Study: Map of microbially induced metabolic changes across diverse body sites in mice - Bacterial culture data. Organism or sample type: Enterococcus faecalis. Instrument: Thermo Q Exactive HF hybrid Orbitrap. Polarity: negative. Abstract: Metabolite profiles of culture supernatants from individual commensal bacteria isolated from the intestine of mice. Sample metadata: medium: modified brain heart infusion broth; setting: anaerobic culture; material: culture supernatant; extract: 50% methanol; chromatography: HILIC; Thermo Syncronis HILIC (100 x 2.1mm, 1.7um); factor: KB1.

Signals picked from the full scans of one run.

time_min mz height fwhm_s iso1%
0.50 260.058 1.8e5 3 -
0.57 146.923 1.8e5 3 -
0.57 171.946 1.3e5 5 -
0.58 89.024 9.5e5 5 2
0.58 99.925 8.3e5 5 -
0.58 112.985 7.3e5 5 2
0.58 190.928 3.6e5 4 3
0.58 91.003 3.1e5 6 2
0.58 146.938 2.9e5 5 2
0.58 183.933 2.6e5 4 2
0.58 128.035 1.8e5 4 4
0.58 83.025 1.6e5 5 -
0.64 144.045 2.8e5 4 9
0.64 130.944 2.2e5 8 -
0.67 121.029 1.4e6 5 7
0.68 83.025 1.6e5 3 -
0.69 134.894 6.4e5 6 -
0.69 112.985 5.1e5 4 2
0.69 183.933 2.2e5 3 -
0.69 136.891 1.9e5 7 -
0.69 200.092 1.4e5 3 -
0.70 298.941 1.3e6 2 -
0.70 197.807 9.1e5 10 2
0.70 195.810 6.9e5 10 -
0.70 118.004 5.0e5 3 -
0.70 312.835 2.8e5 7 2
0.70 225.112 1.2e5 3 8
0.72 105.960 1.6e6 3 -
0.72 90.009 9.2e5 3 -
0.72 125.928 1.3e5 3 -
0.72 121.981 1.3e5 4 -
0.72 109.999 1.2e5 4 -
0.73 200.858 8.0e5 5 -
0.73 234.819 4.0e5 4 -
0.73 244.847 2.5e5 4 -
0.73 201.858 1.7e5 4 6
0.74 116.928 1.9e6 7 -
0.74 105.989 1.5e6 3 -
0.74 231.930 4.1e5 8 4
0.74 96.960 2.6e5 4 -
0.74 117.928 2.1e5 7 5
0.74 124.954 1.9e5 4 -
0.74 130.944 1.3e5 5 -
0.74 59.996 1.2e5 3 -
0.75 185.924 2.2e5 4 -
0.75 139.931 1.7e5 4 -
0.76 85.999 5.4e5 4 -
0.78 216.853 1.5e5 6 -
0.79 183.897 1.2e5 4 -
0.80 135.970 2.7e5 3 -
0.80 155.873 1.4e5 5 -
0.80 316.737 1.4e5 8 -
0.80 247.808 1.3e5 4 -
0.84 99.925 6.4e5 11 9
0.85 225.112 1.5e5 7 11
0.87 312.835 2.0e5 11 23
0.92 89.024 2.1e6 4 3
0.92 161.045 1.7e5 10 5
0.92 229.032 1.3e5 4 6
0.93 200.092 1.0e6 3 10
0.93 112.985 3.2e5 11 2
0.93 103.040 3.1e5 3 3
0.93 156.102 2.7e5 3 7
0.93 91.003 2.1e5 14 2
0.95 197.807 4.5e5 9 2
0.95 195.810 3.4e5 10 2
0.98 165.040 2.2e5 5 4
0.98 101.024 1.7e5 5 4
0.99 234.819 1.7e5 8 -
0.99 207.050 1.5e5 7 7
1.04 171.946 1.6e5 8 3
1.04 188.949 1.6e5 6 -
1.11 111.019 2.4e6 11 4
1.11 186.076 2.2e5 12 7
1.14 105.960 1.5e5 5 -
1.33 142.032 1.5e5 6 6
1.35 186.022 1.7e5 6 7
1.51 105.989 2.1e5 20 -
1.52 158.045 4.5e5 10 5
1.52 84.009 2.2e5 4 -
1.52 114.055 2.0e5 10 5
1.53 218.048 2.9e5 7 7
1.54 115.920 6.6e6 21 0
1.54 116.920 7.5e5 20 7
1.54 113.926 3.7e5 21 -
1.54 99.925 3.6e5 11 -
1.54 173.962 1.8e5 11 3
1.55 144.923 5.2e6 21 0
1.55 145.923 5.8e5 21 8
1.55 142.928 2.6e5 21 -
1.58 89.024 9.8e5 10 3
1.58 83.025 1.3e5 13 -
1.59 190.964 5.3e5 12 3
1.59 234.076 4.3e5 8 12
1.60 126.904 6.2e5 20 -
1.60 247.998 3.2e5 11 6
1.60 231.930 3.0e5 18 4
1.60 132.867 2.0e5 15 -
1.61 147.066 7.3e5 9 5
1.61 131.034 3.3e5 10 5
1.62 172.097 7.2e5 9 8
1.62 135.970 2.8e5 37 -
1.62 134.864 1.3e5 13 -
1.63 100.933 1.3e7 21 0
1.63 101.933 1.4e6 21 -
1.63 169.991 1.4e6 5 6
1.63 126.001 1.2e6 5 5
1.63 184.097 1.3e5 7 8
1.66 158.081 6.3e5 9 6
1.68 128.017 4.2e6 6 6
1.68 172.007 1.3e6 5 6
1.68 98.939 6.8e5 20 -
1.68 84.009 5.5e5 11 2
1.68 101.006 2.3e5 5 3
1.68 184.061 1.2e5 13 7
1.69 271.931 1.5e5 6 7
1.70 241.118 1.4e5 14 11
1.74 136.891 1.2e5 16 -
1.76 73.029 8.6e5 14 -
1.76 134.894 4.1e5 18 -
1.80 117.019 1.6e7 14 4
1.80 99.008 3.4e5 12 4
1.81 216.943 4.9e5 10 4
1.82 257.027 2.2e5 10 8
1.84 230.995 1.4e5 9 7
1.86 131.071 7.7e6 15 6
1.86 117.055 8.5e5 12 5
1.86 286.013 2.3e5 4 9
1.88 89.040 1.4e5 3 -
1.89 165.055 5.0e5 18 9
1.89 89.008 2.3e5 4 -
1.89 103.040 2.2e5 12 4
1.91 89.008 2.1e5 3 -
1.91 89.040 1.6e5 2 -
1.93 188.949 1.3e6 52 -
1.93 98.939 2.1e5 6 -
1.93 89.039 1.5e5 3 -
1.95 89.009 2.6e5 2 -
1.95 89.040 1.7e5 3 -
1.96 89.008 2.5e5 2 -
1.96 89.040 2.1e5 3 -
1.98 89.040 2.8e5 2 -
2.00 89.040 2.9e5 3 -
2.00 89.008 2.7e5 3 -
2.00 178.050 2.3e5 8 10
2.03 89.024 4.2e7 60 0
2.03 90.027 1.4e6 81 1
2.04 98.939 1.9e5 4 -
2.07 89.040 2.8e5 3 -
2.08 89.009 2.5e5 3 4
2.09 98.939 2.0e5 4 -
2.10 89.008 3.1e5 3 -
2.10 89.039 2.9e5 3 -
2.11 89.008 2.7e5 3 -
2.13 89.009 1.9e5 3 -
2.14 84.009 3.4e5 19 3
2.14 144.959 1.7e5 47 -
2.14 189.949 1.4e5 46 -
2.15 119.034 3.3e6 13 4
2.15 89.008 1.7e5 3 -
2.16 89.009 1.6e5 3 -
2.17 89.040 1.9e5 4 -
2.18 89.008 2.6e5 2 -
2.18 116.920 1.3e5 5 -
2.20 89.008 2.0e5 4 -
2.22 89.040 2.8e5 4 4
2.22 116.920 1.4e5 6 -
2.25 89.040 2.7e5 3 4
2.26 89.008 2.7e5 4 9
2.27 89.040 2.2e5 3 -
2.30 89.040 2.2e5 3 -
2.31 89.009 1.3e5 3 -
2.32 89.040 2.6e5 6 -
2.33 225.087 1.9e6 15 11
2.34 241.118 8.9e5 21 12
2.36 89.040 1.9e5 6 -
2.37 89.009 1.3e5 3 -
2.40 89.008 2.3e5 3 3
2.41 89.040 2.4e5 3 -
2.44 84.009 3.8e5 19 -
2.44 89.009 2.4e5 4 -
2.44 89.040 1.9e5 3 -
2.46 89.040 2.4e5 3 -
2.47 89.008 2.5e5 3 -
2.47 89.040 1.4e5 3 -
2.47 116.920 1.3e5 6 -
2.50 89.039 2.1e5 3 -
2.51 89.008 2.4e5 3 11
2.52 89.008 2.4e5 4 11
2.54 89.040 2.4e5 4 -
2.54 116.920 1.3e5 5 -
2.58 202.107 5.1e5 14 -
2.59 89.040 2.1e5 3 -
2.60 89.039 1.5e5 3 -
2.61 89.008 2.3e5 3 -
2.63 89.040 2.1e5 4 -
2.63 89.009 1.5e5 3 -
2.64 130.050 3.2e5 15 6
2.65 227.103 3.5e5 21 -
2.65 89.039 2.0e5 4 -
2.65 116.920 1.2e5 6 -
2.67 89.009 1.7e5 3 -
2.68 89.008 1.4e5 5 -
2.70 190.053 1.7e5 13 -
2.71 89.008 2.1e5 2 3
2.73 89.040 2.1e5 2 -
2.74 89.008 1.5e5 2 -
2.77 89.040 1.9e5 6 -
2.78 190.017 2.0e5 12 7
2.79 116.920 1.4e5 13 -
2.80 89.008 2.0e5 3 -
2.83 89.008 2.0e5 3 -
2.86 89.008 2.0e5 3 -
2.89 89.039 2.0e5 4 -
2.90 89.040 2.0e5 5 -
2.90 228.032 1.6e5 12 -
2.90 122.024 1.6e5 14 -
2.92 89.040 1.9e5 3 -
2.92 259.074 1.2e5 19 11
2.95 89.008 1.9e5 5 -
2.97 89.009 1.3e5 3 -
2.99 89.040 1.8e5 3 -
2.99 188.092 1.3e5 14 9
3.02 89.008 1.6e5 5 -
3.02 89.039 1.5e5 3 -
3.04 89.009 1.6e5 3 4
3.06 89.008 1.8e5 3 4
3.07 89.040 1.7e5 3 -
3.10 89.009 1.6e5 3 -
3.12 89.009 1.8e5 3 -
3.12 116.920 1.5e5 16 -
3.13 89.039 1.8e5 5 -
3.14 89.008 1.8e5 2 -
3.19 89.009 2.4e5 3 -
3.21 227.103 1.0e6 12 12
3.21 89.008 2.5e5 3 4
3.22 83.025 2.3e5 4 -
3.23 84.009 1.1e6 17 2
3.23 201.037 6.7e5 31 6
3.23 129.016 1.6e5 7 -
3.23 117.055 1.5e5 12 5
3.24 89.024 4.0e7 47 3
3.24 157.011 4.3e5 86 4
3.24 183.933 2.7e5 30 3
3.24 75.008 2.7e5 30 -
3.25 134.894 4.4e5 46 -
3.25 258.097 3.0e5 7 11
3.25 136.891 1.2e5 45 -
3.27 100.933 7.3e6 23 -
3.27 144.923 2.2e6 26 1
3.27 101.933 7.6e5 21 5
3.27 98.939 3.6e5 23 -
3.27 145.923 2.7e5 21 -
3.27 200.858 2.7e5 11 -
3.27 89.039 2.7e5 4 -
3.27 116.920 2.5e5 4 -
3.27 102.931 2.0e5 21 3
3.27 234.819 1.2e5 6 -
3.27 113.926 1.2e5 26 -
3.28 119.034 1.7e5 13 4
3.31 89.040 2.4e5 3 4
3.31 116.920 2.3e5 7 7
3.31 89.009 2.1e5 2 -
3.32 89.008 1.7e5 3 -
3.35 225.087 1.0e6 11 11
3.35 114.019 3.9e5 8 4
3.35 89.009 2.4e5 3 -
3.37 211.071 8.8e5 10 9
3.37 89.040 2.5e5 3 -
3.40 89.040 2.4e5 3 -
3.40 275.102 1.5e5 12 13
3.41 118.004 1.3e5 5 -
3.41 89.009 1.3e5 3 -
3.42 116.920 2.0e5 13 -
3.44 213.087 6.1e5 8 8
3.46 90.009 2.9e5 6 3
3.46 89.008 2.1e5 5 -
3.47 90.027 9.0e5 3 -
3.47 105.960 6.1e5 6 -
3.49 89.040 2.3e5 5 -
3.51 126.904 5.3e5 10 -
3.51 316.737 1.3e5 9 -
3.52 244.081 8.2e5 6 9
3.52 200.092 2.1e5 6 8
3.53 89.009 2.1e5 5 -
3.54 89.040 2.0e5 5 -
3.55 105.989 5.6e5 8 -
3.56 89.008 2.1e5 13 -
3.57 269.086 7.7e5 26 9
3.57 261.087 3.4e5 8 13
3.59 89.040 1.6e5 2 -
3.59 89.009 1.3e5 5 -
3.60 245.059 2.2e5 8 9
3.62 220.064 1.7e5 6 9
3.62 215.032 1.6e5 28 -
3.63 89.040 1.8e5 3 -
3.64 116.920 1.6e5 5 -
3.64 161.045 1.5e5 22 6
3.64 85.999 1.5e5 7 -
3.65 243.967 1.6e6 44 6
3.65 179.055 4.7e5 30 5
3.65 264.071 1.7e5 25 -
3.65 225.060 1.2e5 29 8
3.66 244.967 1.9e5 42 10
3.67 199.071 2.5e6 8 8
3.67 315.118 1.1e6 7 13
3.67 130.087 4.3e5 8 5
3.67 173.092 3.1e5 8 6
3.67 187.006 1.9e5 5 7
3.67 89.008 1.7e5 4 -
3.70 89.040 1.6e5 5 -
3.71 236.092 5.8e5 6 11
3.72 116.920 1.4e5 3 -
3.73 151.025 1.9e6 11 5
3.73 57.975 6.5e5 7 -
3.73 89.040 1.4e5 3 -
3.75 162.022 1.4e5 5 5
3.76 89.008 1.5e5 9 -
3.77 220.813 1.5e5 3 -
3.77 89.040 1.4e5 9 -
3.82 101.024 1.3e5 37 5
3.84 137.035 6.0e5 10 6
3.84 149.045 2.5e5 11 4
3.86 148.007 3.0e5 7 3
3.87 116.071 1.5e5 5 5
3.88 239.076 1.7e5 10 -
3.89 57.975 1.4e6 9 -
3.91 135.970 2.8e5 15 -
3.91 210.087 1.8e5 8 8
3.93 57.975 2.5e6 4 0
3.93 157.900 1.1e6 15 1
3.93 264.828 5.8e5 3 2
3.93 241.822 4.0e5 7 2
3.93 287.835 3.9e5 3 -
3.93 158.900 1.2e5 13 -
3.95 178.880 1.5e6 14 2
3.97 192.033 1.1e6 7 6
3.98 172.061 2.0e5 6 6
4.02 316.737 1.9e5 10 -
4.04 99.925 5.0e5 17 -
4.05 216.050 6.8e5 8 7
4.05 164.071 2.3e5 6 7
4.06 207.076 2.4e5 6 9
4.08 247.808 1.7e5 17 -
4.08 227.103 1.3e5 6 10
4.10 119.975 2.4e5 8 -
4.12 220.813 2.5e5 11 -
4.13 241.082 3.0e5 7 9
4.14 57.975 1.4e6 6 -
4.20 57.975 2.1e6 3 -
4.20 178.880 9.4e5 17 -
4.20 180.878 4.1e5 18 -
4.21 185.056 1.5e6 8 7
4.21 241.822 4.8e5 13 1
4.21 211.071 3.7e5 8 8
4.23 264.828 6.9e5 8 3
4.23 157.900 6.3e5 15 1
4.23 287.835 4.9e5 6 3
4.23 59.971 1.3e5 10 -
4.28 218.816 3.1e5 21 -
4.31 220.813 2.9e5 11 2
4.33 155.873 1.3e5 22 -
4.37 229.082 1.7e6 7 11
4.37 119.975 2.5e5 10 -
4.37 160.061 2.5e5 8 5
4.42 61.988 2.3e5 6 -
4.43 192.033 1.6e6 5 6
4.43 114.055 1.5e5 5 5
4.44 135.031 8.1e6 5 5
4.44 136.028 1.2e5 5 -
4.45 243.061 1.5e5 8 9
4.46 171.946 1.3e5 66 -
4.50 159.029 3.2e5 6 5
4.50 194.102 1.6e5 16 6
4.50 276.097 1.4e5 6 11
4.50 409.244 1.2e5 8 22
4.53 220.813 2.0e5 9 -
4.55 170.056 1.6e5 8 5
4.57 241.082 1.3e5 6 11
4.58 330.103 2.9e5 26 11
4.58 146.938 2.3e5 34 2
4.58 291.097 2.0e5 5 12
4.60 112.985 5.0e5 43 -
4.60 190.928 2.8e5 34 3
4.61 195.810 6.5e5 11 2
4.62 197.807 8.1e5 11 2
4.63 128.062 1.9e5 2 -
4.63 240.048 1.7e5 3 -
4.64 243.967 2.4e6 15 6
4.64 187.041 6.6e5 15 6
4.64 244.967 2.7e5 15 10
4.64 186.045 1.6e5 15 -
4.64 357.001 1.3e5 2 17
4.65 175.024 2.9e6 4 5
4.65 84.009 1.0e6 20 3
4.65 157.013 3.5e5 4 6
4.65 110.957 2.5e5 4 -
4.65 155.951 1.6e5 14 -
4.65 202.035 1.4e5 5 10
4.67 282.977 7.2e5 8 9
